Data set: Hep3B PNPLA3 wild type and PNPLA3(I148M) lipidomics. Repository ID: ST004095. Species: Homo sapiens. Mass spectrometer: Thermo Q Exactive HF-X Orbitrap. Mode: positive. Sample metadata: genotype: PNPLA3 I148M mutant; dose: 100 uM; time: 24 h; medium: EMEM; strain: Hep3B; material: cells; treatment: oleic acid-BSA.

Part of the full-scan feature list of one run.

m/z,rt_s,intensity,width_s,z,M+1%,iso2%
1527.1194,697,5.2e6,9,1,50,-
1501.1007,697,4.4e6,13,1,64,23
797.5297,697,2.8e6,10,1,62,-
731.6052,697,1.9e6,16,-,-,-
644.4940,697,1.0e6,60,-,-,-
564.5346,697,9.2e5,10,-,-,-
823.5444,697,7.6e5,13,-,-,-
784.9724,697,5.8e5,7,-,-,-
1554.0729,697,2.6e6,8,1,100,68
816.5905,697,2.6e6,12,1,56,-
1531.0736,697,9.8e5,5,-,-,-
813.5057,697,6.0e5,6,-,-,-
1517.0770,698,2.4e6,4,1,95,55
748.4922,698,1.2e6,10,-,-,-
736.6570,698,1.2e6,6,-,-,-
835.5298,698,8.8e5,4,-,-,-
864.5695,698,8.5e5,11,-,-,-
1491.0510,698,8.4e5,5,1,76,-
723.5974,698,6.9e5,8,-,-,-
737.6477,698,6.8e5,5,-,-,-
1484.0676,699,6.5e6,6,1,100,46
764.5199,699,6.5e6,9,1,42,-
820.5842,699,5.5e6,11,1,59,-
846.6004,699,1.5e6,13,-,-,-
1506.0569,699,9.1e5,5,-,-,-
705.5256,699,6.5e5,7,-,-,-
1463.0871,700,1.1e6,7,1,58,-
1510.0799,700,1.1e6,13,-,-,-
780.4888,700,7.6e5,6,-,-,-
628.4985,700,6.5e5,7,-,-,-
549.4866,700,5.6e5,8,-,-,-
797.5882,701,4.1e6,12,-,-,-
656.5235,701,3.3e6,9,1,50,-
728.5220,701,1.8e6,10,1,65,-
668.6182,701,7.0e5,8,-,-,-
770.5082,702,9.1e5,13,-,-,-
1491.1218,702,5.8e5,7,-,-,-
1462.0843,703,1.3e6,10,-,-,-
571.4606,703,7.1e5,22,-,-,-
1546.0947,703,6.6e5,4,-,-,-
